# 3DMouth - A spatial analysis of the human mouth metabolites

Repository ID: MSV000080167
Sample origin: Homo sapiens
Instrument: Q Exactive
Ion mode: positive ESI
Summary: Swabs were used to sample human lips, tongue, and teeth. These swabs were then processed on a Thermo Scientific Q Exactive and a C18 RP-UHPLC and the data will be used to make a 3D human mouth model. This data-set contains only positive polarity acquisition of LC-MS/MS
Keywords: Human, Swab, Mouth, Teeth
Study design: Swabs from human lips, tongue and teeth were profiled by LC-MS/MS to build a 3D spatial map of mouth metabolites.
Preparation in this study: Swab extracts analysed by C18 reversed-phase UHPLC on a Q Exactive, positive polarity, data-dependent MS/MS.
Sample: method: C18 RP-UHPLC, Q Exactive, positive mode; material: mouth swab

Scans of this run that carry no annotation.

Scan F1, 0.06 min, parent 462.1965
155.070 (999)
431.191 (474)
215.091 (215)
99.045 (189)
111.046 (164)
432.195 (134)
83.051 (95)
173.083 (94)
129.056 (91)
113.061 (84)
243.126 (72)
156.076 (69)
217.110 (58)
127.076 (32)
169.051 (31)
387.173 (28)
389.186 (27)
433.212 (24)
87.045 (22)

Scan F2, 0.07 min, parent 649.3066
155.070 (999)
217.107 (308)
173.081 (253)
649.306 (192)
111.046 (167)
156.073 (92)
83.050 (67)
129.056 (54)
605.293 (52)
199.098 (39)
127.077 (28)
389.186 (26)
433.212 (25)
174.086 (22)

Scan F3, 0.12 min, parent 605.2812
155.070 (999)
217.110 (448)
173.081 (444)
83.050 (93)
111.046 (78)
401.266 (77)
156.076 (69)
233.258 (64)
75.906 (48)

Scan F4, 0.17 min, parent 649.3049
155.072 (999)
217.107 (313)
173.083 (267)
111.045 (125)
156.075 (46)
83.050 (46)
218.113 (37)
222.005 (34)

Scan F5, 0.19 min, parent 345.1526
345.152 (999)
155.072 (302)
173.083 (253)
95.901 (43)
83.050 (43)

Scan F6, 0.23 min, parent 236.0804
213.923 (999)
236.080 (401)
155.070 (288)
201.926 (211)
203.939 (174)
183.912 (164)
163.030 (160)
231.933 (155)
169.933 (154)
214.089 (122)
173.081 (91)
219.936 (87)
214.927 (82)
193.100 (67)
185.931 (58)
111.046 (52)
181.065 (45)
159.069 (39)
90.978 (25)
101.061 (24)
159.034 (23)
217.109 (22)

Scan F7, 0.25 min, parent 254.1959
213.926 (999)
103.077 (719)
232.928 (647)
194.944 (607)
250.939 (518)
89.061 (462)
209.141 (393)
222.942 (355)
231.936 (304)
149.072 (282)
176.935 (204)
204.930 (142)
133.087 (112)
233.013 (110)
87.045 (109)
84.961 (94)
90.978 (94)
169.935 (92)
201.925 (88)
210.143 (85)
209.755 (82)
250.852 (81)

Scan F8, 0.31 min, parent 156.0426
110.072 (999)
156.042 (505)
111.075 (65)
95.061 (62)
130.063 (58)
83.061 (41)
93.045 (30)

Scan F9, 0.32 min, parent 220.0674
177.061 (999)
220.067 (858)
160.133 (441)
159.050 (313)
164.029 (266)
87.978 (207)
203.040 (194)
162.050 (180)
132.102 (134)
160.034 (118)
120.003 (88)
178.065 (54)
88.076 (46)
84.960 (35)
82.945 (34)
90.977 (30)
161.029 (27)
160.054 (22)
114.092 (22)

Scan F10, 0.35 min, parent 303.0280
218.984 (999)
261.005 (861)
80.948 (828)
112.896 (640)
233.010 (590)
82.945 (349)
262.006 (338)
219.985 (321)
234.012 (219)
114.893 (214)
263.003 (210)
220.981 (209)
190.989 (203)
235.009 (133)
96.922 (126)
174.113 (120)
200.973 (95)
102.092 (92)
191.989 (78)
120.003 (78)
98.919 (74)
242.995 (69)

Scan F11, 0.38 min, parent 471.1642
471.163 (999)
112.896 (413)
80.949 (265)
96.922 (228)
180.897 (171)
114.895 (128)
180.006 (110)
98.919 (102)
132.987 (100)
82.946 (97)
238.857 (95)
354.078 (89)
165.990 (86)
164.923 (75)
150.014 (68)
236.044 (61)
164.032 (53)
220.070 (51)
120.005 (38)
176.069 (37)
336.067 (25)
244.081 (20)

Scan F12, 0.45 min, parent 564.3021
132.102 (999)
86.097 (707)
433.207 (196)
155.071 (149)
133.106 (90)
434.219 (53)
112.897 (50)
87.101 (39)
180.896 (31)
164.922 (23)

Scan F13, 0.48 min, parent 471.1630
471.163 (999)
112.897 (46)
96.923 (27)
164.922 (18)
180.896 (17)
80.949 (15)
86.098 (15)
176.810 (13)
181.216 (12)
467.352 (12)
114.894 (11)
200.869 (11)
82.946 (11)
89.061 (11)

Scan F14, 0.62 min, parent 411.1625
411.162 (999)
80.949 (23)
217.073 (20)
110.072 (19)
136.077 (17)
84.046 (14)
86.098 (12)
129.104 (12)
165.923 (12)
281.884 (11)
84.082 (11)
223.025 (11)
212.233 (11)
96.923 (10)

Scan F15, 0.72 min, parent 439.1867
231.085 (999)
100.114 (107)
232.088 (103)
231.064 (47)
80.949 (29)
84.045 (24)

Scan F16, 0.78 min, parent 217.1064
217.106 (999)
155.070 (814)
173.081 (592)
111.044 (467)
129.055 (194)
83.050 (131)
101.060 (105)
156.074 (103)
199.096 (85)
89.060 (78)
174.084 (64)
127.076 (52)
114.092 (47)
194.944 (43)
198.076 (41)
112.048 (38)
80.948 (36)
87.044 (33)
85.065 (27)
185.078 (26)
89.024 (21)
83.086 (19)

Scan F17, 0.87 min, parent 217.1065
217.106 (999)
155.070 (907)
173.081 (650)
111.044 (490)
129.055 (196)
83.050 (156)
101.060 (128)
156.074 (106)
89.060 (88)
199.096 (74)
174.084 (73)
127.076 (57)
194.944 (55)
114.091 (43)
112.047 (35)
85.065 (33)
87.045 (30)
80.948 (30)
185.079 (28)
89.024 (25)
113.060 (25)
149.071 (20)

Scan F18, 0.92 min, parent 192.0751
146.081 (999)
128.071 (847)
135.046 (749)
175.050 (629)
156.066 (563)
149.073 (522)
84.046 (309)
177.066 (269)
147.093 (242)
147.057 (230)
175.086 (155)
188.928 (146)
174.079 (124)
107.073 (123)
170.975 (118)
149.109 (117)
121.077 (100)
107.961 (99)
133.067 (97)
110.062 (94)
82.067 (93)
142.980 (92)

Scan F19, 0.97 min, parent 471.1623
471.163 (999)
110.072 (22)
302.120 (19)
80.949 (17)
86.097 (16)
102.948 (15)
158.891 (15)
106.978 (14)
125.000 (14)
137.989 (13)

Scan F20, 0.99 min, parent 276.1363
100.113 (999)
208.989 (219)
184.055 (118)
174.113 (86)
120.082 (71)
101.117 (68)
130.086 (67)
129.102 (65)
84.046 (62)
259.119 (49)
100.077 (45)
245.104 (44)
166.089 (38)
141.012 (37)
132.059 (36)
217.108 (35)
84.082 (35)
220.076 (34)
148.077 (25)
186.051 (25)

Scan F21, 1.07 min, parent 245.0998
245.100 (999)
114.092 (802)
158.118 (183)
115.095 (66)
155.070 (37)
84.081 (24)
111.044 (23)
188.071 (20)
159.121 (19)
214.058 (19)
86.097 (16)

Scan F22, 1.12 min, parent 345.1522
345.152 (999)
102.093 (159)
140.070 (67)
155.072 (61)
173.083 (57)
123.118 (53)
136.077 (28)
84.082 (20)
110.072 (20)
242.959 (14)
184.173 (13)
275.999 (13)
124.950 (13)

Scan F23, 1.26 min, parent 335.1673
335.167 (999)
110.072 (12)
120.083 (12)
84.045 (10)
147.943 (10)
107.871 (9)
136.034 (9)
82.866 (9)
246.954 (9)

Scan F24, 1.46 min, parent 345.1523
345.152 (999)
173.083 (84)
86.098 (82)
140.070 (65)
155.073 (62)
217.110 (31)
84.046 (24)
89.061 (22)
110.073 (18)
302.781 (17)

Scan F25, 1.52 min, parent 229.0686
197.045 (999)
229.070 (700)
84.961 (391)
110.073 (317)
192.913 (307)
210.924 (257)
84.045 (138)
86.098 (130)
84.082 (125)
200.921 (123)
155.072 (112)
218.932 (103)
102.972 (89)
110.066 (88)
214.061 (79)
116.072 (68)
88.077 (60)
89.878 (52)

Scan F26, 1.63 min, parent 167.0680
126.091 (999)
84.960 (401)
116.966 (273)
139.982 (200)
167.070 (147)
149.073 (103)
102.971 (101)
127.076 (88)
123.093 (79)
149.024 (68)
139.053 (59)
120.081 (57)
144.961 (55)
120.983 (51)
109.066 (31)
124.077 (30)
105.964 (27)
106.066 (27)
80.946 (23)
127.096 (22)
115.971 (21)

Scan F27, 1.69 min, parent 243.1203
243.120 (999)
114.092 (398)
158.120 (100)
155.070 (88)
86.098 (70)
102.093 (53)
179.003 (34)
180.046 (33)
189.051 (32)
84.082 (30)
111.046 (28)
85.066 (24)
123.118 (12)
83.087 (10)
129.103 (10)
127.014 (9)
173.083 (9)
116.965 (9)
167.038 (8)

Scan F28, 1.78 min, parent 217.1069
155.070 (999)
217.110 (599)
111.044 (359)
173.081 (338)
83.050 (150)
129.055 (146)
156.074 (109)
101.060 (83)
84.960 (81)
127.076 (77)
194.943 (67)
199.097 (57)
87.045 (48)
100.076 (46)
89.060 (42)
89.024 (39)
83.086 (36)
174.084 (33)
85.065 (32)
189.043 (28)
207.054 (28)
113.060 (28)

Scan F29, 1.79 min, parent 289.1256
289.126 (999)
158.118 (114)
114.092 (52)
274.082 (46)
86.098 (14)
159.123 (14)
155.072 (10)
111.045 (10)
84.082 (8)

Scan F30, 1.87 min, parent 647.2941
647.295 (999)
155.070 (113)
173.083 (17)
129.104 (16)
84.046 (15)
217.110 (14)
110.073 (13)
84.082 (13)
629.295 (13)
578.632 (11)
465.201 (10)
127.088 (10)
242.048 (9)
341.412 (9)
174.864 (8)
130.934 (8)
126.057 (8)
